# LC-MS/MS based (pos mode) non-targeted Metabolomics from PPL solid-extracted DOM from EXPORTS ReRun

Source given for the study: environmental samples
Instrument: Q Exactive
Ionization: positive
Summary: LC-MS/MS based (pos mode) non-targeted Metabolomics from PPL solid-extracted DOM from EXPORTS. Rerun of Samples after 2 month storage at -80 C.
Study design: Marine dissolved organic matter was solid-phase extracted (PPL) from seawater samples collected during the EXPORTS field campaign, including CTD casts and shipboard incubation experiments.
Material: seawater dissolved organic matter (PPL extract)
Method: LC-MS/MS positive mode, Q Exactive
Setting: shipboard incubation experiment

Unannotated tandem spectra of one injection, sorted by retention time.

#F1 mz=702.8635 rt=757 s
226.951  1.000, 90.977  0.628, 158.964  0.614, 129.988  0.106, 89.060  0.091, 222.195  0.066, 343.801  0.063, 378.244  0.055

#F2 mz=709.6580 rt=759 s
709.658  1.000, 303.336  0.074, 172.133  0.041, 187.083  0.035, 91.992  0.033

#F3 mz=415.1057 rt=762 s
357.147  1.000, 80.948  0.264, 82.945  0.103, 90.977  0.048, 91.058  0.048, 342.716  0.044, 105.107  0.037, 93.035  0.036, 112.028  0.034, 232.039  0.033, 100.869  0.032

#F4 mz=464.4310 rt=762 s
74.097  1.000, 357.147  0.276, 222.158  0.169, 205.043  0.067, 57.071  0.066, 132.846  0.055

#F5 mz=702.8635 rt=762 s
226.952  1.000, 90.977  0.776, 158.964  0.713, 220.016  0.275, 89.060  0.070, 80.949  0.068, 80.093  0.065, 226.811  0.063, 234.938  0.055, 82.945  0.055, 61.939  0.055, 126.875  0.048

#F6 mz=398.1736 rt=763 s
357.147  1.000, 217.093  0.367, 217.065  0.229, 303.322  0.122, 256.255  0.059, 333.257  0.058

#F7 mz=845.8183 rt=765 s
210.185  1.000, 227.212  0.274, 491.457  0.107, 474.429  0.063, 74.097  0.050

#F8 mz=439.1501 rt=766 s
371.163  1.000, 89.060  0.111, 80.948  0.075, 113.940  0.062, 155.904  0.060

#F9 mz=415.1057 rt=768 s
357.147  1.000, 80.948  0.286, 82.945  0.138, 224.114  0.068, 90.977  0.056, 224.092  0.045, 172.212  0.042, 372.121  0.041, 51.061  0.037, 61.059  0.035

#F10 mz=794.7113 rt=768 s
794.711  1.000, 513.439  0.713, 74.097  0.219, 90.977  0.072, 619.709  0.065, 357.145  0.057, 85.911  0.057, 65.071  0.050

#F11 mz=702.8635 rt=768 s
226.951  1.000, 90.977  0.666, 158.964  0.598, 218.073  0.233, 218.048  0.094, 362.927  0.084, 303.341  0.082, 226.927  0.078, 371.162  0.073, 129.988  0.072, 505.478  0.053, 461.217  0.051, 576.354  0.051, 166.926  0.051

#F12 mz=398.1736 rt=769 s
357.147  1.000, 217.081  0.571, 303.324  0.133, 398.173  0.087, 74.097  0.062, 67.081  0.054, 188.828  0.054, 265.727  0.054

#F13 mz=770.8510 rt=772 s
226.952  1.000, 90.977  0.671, 158.964  0.587, 217.101  0.478, 303.317  0.095, 371.164  0.084, 217.076  0.082, 362.928  0.072, 318.204  0.057

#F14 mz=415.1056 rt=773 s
357.147  1.000, 80.948  0.283, 82.945  0.153, 303.335  0.105, 90.977  0.063, 135.135  0.040

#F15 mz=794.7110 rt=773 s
794.710  1.000, 513.437  0.464, 74.097  0.146, 224.100  0.118, 333.199  0.069, 357.146  0.062

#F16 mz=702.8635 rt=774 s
226.951  1.000, 90.977  0.632, 158.964  0.548, 218.057  0.176, 218.084  0.109, 371.163  0.070, 226.927  0.067, 129.988  0.067, 303.327  0.057, 623.282  0.053, 322.888  0.049, 362.922  0.046, 473.334  0.043

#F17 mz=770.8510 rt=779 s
226.951  1.000, 90.977  0.705, 158.964  0.567, 371.162  0.087, 129.987  0.065, 240.742  0.059, 527.305  0.057, 73.922  0.054

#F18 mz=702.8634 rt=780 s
226.952  1.000, 90.977  0.744, 158.964  0.571, 218.067  0.260, 371.160  0.100, 303.329  0.087, 226.927  0.075, 129.988  0.073, 362.927  0.053, 89.060  0.048, 87.889  0.039, 66.982  0.036

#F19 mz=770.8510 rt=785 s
226.951  1.000, 158.964  0.516, 90.977  0.471, 362.926  0.093, 371.162  0.067, 312.250  0.046, 189.780  0.044, 509.589  0.044, 75.052  0.037

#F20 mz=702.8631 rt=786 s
226.952  1.000, 90.977  0.665, 158.964  0.585, 371.161  0.081, 226.927  0.060, 362.927  0.058, 129.988  0.049, 80.948  0.045, 569.471  0.042, 543.343  0.041, 650.046  0.040, 294.938  0.038, 89.060  0.038, 171.114  0.032

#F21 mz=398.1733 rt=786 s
357.147  1.000, 218.082  0.197, 218.055  0.158, 303.327  0.093, 235.899  0.055, 210.133  0.053, 258.043  0.050, 80.011  0.050, 74.097  0.047

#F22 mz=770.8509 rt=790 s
226.951  1.000, 90.977  0.632, 158.964  0.579, 371.162  0.136, 362.926  0.090, 303.329  0.077, 444.838  0.053, 374.339  0.051, 278.013  0.049, 189.080  0.048, 394.995  0.044, 481.364  0.044

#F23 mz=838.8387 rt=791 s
226.952  1.000, 90.977  0.508, 158.964  0.486, 362.924  0.179, 799.294  0.074, 129.987  0.067, 335.047  0.054

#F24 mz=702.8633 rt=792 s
226.952  1.000, 90.977  0.684, 158.964  0.592, 220.876  0.118, 371.162  0.079, 129.988  0.066, 362.924  0.063, 265.963  0.039, 512.753  0.034, 687.824  0.034, 341.236  0.032, 120.881  0.032, 125.008  0.032

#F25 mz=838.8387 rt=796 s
226.951  1.000, 90.977  0.499, 158.964  0.398, 362.925  0.159, 222.168  0.141, 129.988  0.072, 294.939  0.071, 126.876  0.050, 264.966  0.049

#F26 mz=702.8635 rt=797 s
226.951  1.000, 90.977  0.822, 158.964  0.651, 217.823  0.240, 371.160  0.089, 129.988  0.059, 362.922  0.043, 331.818  0.036, 636.894  0.036, 303.346  0.036, 303.313  0.035, 568.531  0.033, 132.939  0.030, 54.995  0.030

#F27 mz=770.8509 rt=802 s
226.951  1.000, 158.964  0.675, 90.977  0.617, 219.069  0.134, 362.925  0.104, 371.161  0.097, 219.094  0.075, 129.988  0.055, 210.186  0.052, 617.816  0.042, 303.323  0.040, 181.847  0.040, 180.141  0.039

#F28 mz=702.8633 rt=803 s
226.951  1.000, 90.977  0.765, 158.964  0.583, 371.164  0.076, 129.988  0.052, 362.926  0.046, 226.977  0.041, 491.069  0.027

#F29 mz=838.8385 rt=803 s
226.952  1.000, 158.964  0.549, 90.977  0.528, 362.926  0.146, 224.034  0.082, 226.927  0.077, 371.162  0.076, 294.938  0.056, 705.457  0.049, 603.859  0.048, 303.340  0.047

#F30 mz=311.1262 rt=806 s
142.939  1.000, 311.126  0.580, 224.603  0.103, 78.332  0.063, 123.687  0.061, 260.912  0.060, 144.599  0.059, 68.624  0.057, 134.718  0.056, 86.861  0.053

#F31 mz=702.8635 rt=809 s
226.951  1.000, 90.977  0.655, 158.964  0.516, 371.162  0.083, 226.977  0.052, 362.927  0.049, 105.996  0.032, 668.041  0.030, 131.129  0.025

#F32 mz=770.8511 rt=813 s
226.951  1.000, 90.977  0.604, 158.964  0.562, 217.085  0.334, 371.162  0.111, 362.925  0.096, 226.927  0.067, 303.345  0.055, 605.066  0.040, 149.811  0.038, 158.006  0.036, 303.311  0.035, 343.744  0.035, 540.438  0.034

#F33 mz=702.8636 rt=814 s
226.951  1.000, 90.977  0.719, 158.964  0.626, 371.166  0.061, 129.988  0.046, 303.331  0.045, 156.175  0.040, 362.926  0.038, 322.225  0.036, 64.978  0.027, 154.806  0.027, 294.938  0.027, 623.824  0.026, 89.902  0.025

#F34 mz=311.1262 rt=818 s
142.939  1.000, 311.126  0.490, 218.113  0.140, 303.349  0.027, 184.889  0.024, 96.855  0.020

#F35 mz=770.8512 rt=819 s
226.952  1.000, 90.977  0.685, 158.964  0.584, 362.924  0.088, 371.164  0.077, 303.317  0.073, 303.354  0.062, 630.288  0.044, 265.964  0.041, 374.916  0.039, 403.033  0.038, 129.988  0.037, 276.918  0.034

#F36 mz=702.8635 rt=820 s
226.951  1.000, 90.977  0.684, 158.964  0.560, 156.175  0.069, 362.927  0.065, 371.162  0.054, 129.987  0.051, 226.977  0.046, 621.591  0.026, 431.966  0.025, 229.005  0.025, 89.061  0.023, 168.039  0.021

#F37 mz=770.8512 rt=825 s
226.951  1.000, 90.977  0.557, 158.964  0.538, 362.925  0.114, 371.161  0.073, 129.987  0.042, 226.977  0.034, 265.960  0.029, 216.771  0.028, 80.948  0.027

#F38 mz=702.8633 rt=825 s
226.951  1.000, 90.977  0.772, 158.964  0.661, 219.019  0.144, 362.925  0.078, 156.174  0.077, 371.164  0.044, 129.987  0.042, 294.938  0.028

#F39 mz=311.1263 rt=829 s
142.939  1.000, 311.125  0.509, 303.329  0.120, 171.871  0.050, 189.129  0.049, 99.000  0.048, 54.894  0.045

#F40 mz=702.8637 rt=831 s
226.952  1.000, 90.977  0.678, 158.964  0.616, 156.175  0.104, 303.325  0.064, 371.162  0.052, 362.924  0.043, 226.977  0.042, 157.178  0.036, 294.940  0.030, 129.988  0.029, 89.060  0.028, 197.994  0.022, 445.823  0.022

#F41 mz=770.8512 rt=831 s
226.951  1.000, 90.977  0.668, 158.964  0.626, 362.924  0.108, 371.163  0.063, 129.987  0.037, 80.949  0.034, 265.963  0.034, 158.165  0.032

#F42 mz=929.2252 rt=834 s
929.226  1.000, 216.983  0.357, 217.009  0.128, 303.336  0.108, 226.953  0.063, 216.921  0.058, 141.987  0.055, 90.978  0.053, 127.025  0.051, 74.097  0.047

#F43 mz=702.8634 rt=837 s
226.951  1.000, 90.977  0.903, 158.964  0.625, 156.174  0.131, 80.948  0.098, 362.926  0.077, 371.162  0.063, 129.987  0.058, 225.196  0.052, 157.178  0.049, 216.922  0.040, 85.963  0.032, 156.854  0.032, 249.966  0.031

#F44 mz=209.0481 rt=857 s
209.048  1.000, 125.082  0.592, 207.033  0.282, 203.938  0.160, 194.996  0.129, 193.017  0.124, 73.047  0.124, 203.881  0.123, 192.982  0.110, 91.058  0.110, 155.974  0.105, 111.067  0.098, 122.071  0.088, 142.012  0.086

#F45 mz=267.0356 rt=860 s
91.058  1.000, 73.047  0.889, 203.881  0.824, 221.069  0.526, 261.886  0.513, 219.876  0.496, 67.935  0.483, 51.941  0.446, 221.091  0.418, 229.001  0.396, 265.020  0.366, 96.938  0.234, 190.168  0.227, 155.974  0.214

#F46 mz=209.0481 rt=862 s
209.048  1.000, 125.082  0.359, 203.938  0.251, 207.033  0.226, 117.959  0.135, 167.055  0.114, 91.057  0.098, 73.048  0.082, 185.927  0.081, 128.064  0.077

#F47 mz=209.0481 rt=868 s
209.047  1.000, 203.938  0.336, 125.082  0.331, 207.032  0.193, 117.960  0.183, 67.935  0.139, 155.975  0.134, 73.047  0.132, 203.882  0.117, 194.997  0.113, 63.899  0.101

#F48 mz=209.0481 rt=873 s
209.048  1.000, 203.938  0.284, 155.974  0.253, 117.960  0.236, 207.033  0.185, 125.082  0.136, 193.018  0.112, 91.057  0.109, 192.980  0.101, 75.941  0.081, 81.978  0.071

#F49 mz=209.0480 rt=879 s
209.048  1.000, 203.939  0.349, 117.960  0.337, 155.974  0.265, 207.033  0.242, 203.882  0.209, 67.935  0.168, 135.970  0.158, 73.047  0.140, 82.053  0.140, 167.054  0.137, 193.017  0.122, 114.972  0.116, 194.997  0.114

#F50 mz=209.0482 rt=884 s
209.048  1.000, 117.960  0.620, 203.938  0.601, 155.974  0.423, 203.880  0.304, 135.969  0.296, 207.032  0.263

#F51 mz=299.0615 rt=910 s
299.062  1.000, 285.028  0.853, 268.996  0.422, 219.901  0.370, 219.879  0.315, 73.047  0.220, 283.026  0.219, 91.058  0.201, 189.037  0.159, 70.913  0.150

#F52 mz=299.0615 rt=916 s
285.028  1.000, 299.061  0.928, 219.887  0.634, 91.058  0.285, 268.996  0.270, 73.047  0.199, 82.922  0.160, 139.074  0.156, 225.041  0.154, 55.999  0.143

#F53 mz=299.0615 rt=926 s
299.061  1.000, 285.028  0.790, 268.997  0.323, 91.058  0.187, 73.047  0.179, 58.006  0.127

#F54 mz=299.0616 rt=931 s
285.028  1.000, 299.061  0.848, 91.058  0.229, 73.047  0.219, 124.984  0.179, 268.997  0.176

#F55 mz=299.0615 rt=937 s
299.061  1.000, 219.893  0.776, 285.029  0.736, 268.996  0.434, 73.047  0.322, 91.058  0.192, 205.183  0.176, 238.046  0.166, 66.017  0.156, 192.194  0.156

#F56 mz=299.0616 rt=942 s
285.028  1.000, 299.061  0.688, 268.995  0.307, 73.047  0.248, 91.058  0.156, 227.041  0.144, 139.878  0.142, 126.099  0.131, 164.155  0.125

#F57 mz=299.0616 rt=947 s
299.062  1.000, 218.802  0.865, 285.029  0.724, 268.995  0.263, 91.058  0.177, 283.051  0.176, 292.785  0.156, 57.998  0.142, 85.074  0.130

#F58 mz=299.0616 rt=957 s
285.028  1.000, 299.061  0.882, 219.878  0.464, 268.997  0.356, 219.905  0.260, 73.047  0.251, 283.029  0.210, 54.058  0.183, 203.108  0.169, 91.058  0.157, 255.816  0.156, 201.058  0.155

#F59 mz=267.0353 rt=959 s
91.058  1.000, 73.047  0.858, 229.001  0.315, 267.032  0.219, 265.021  0.196, 252.983  0.144, 225.081  0.083, 211.941  0.079
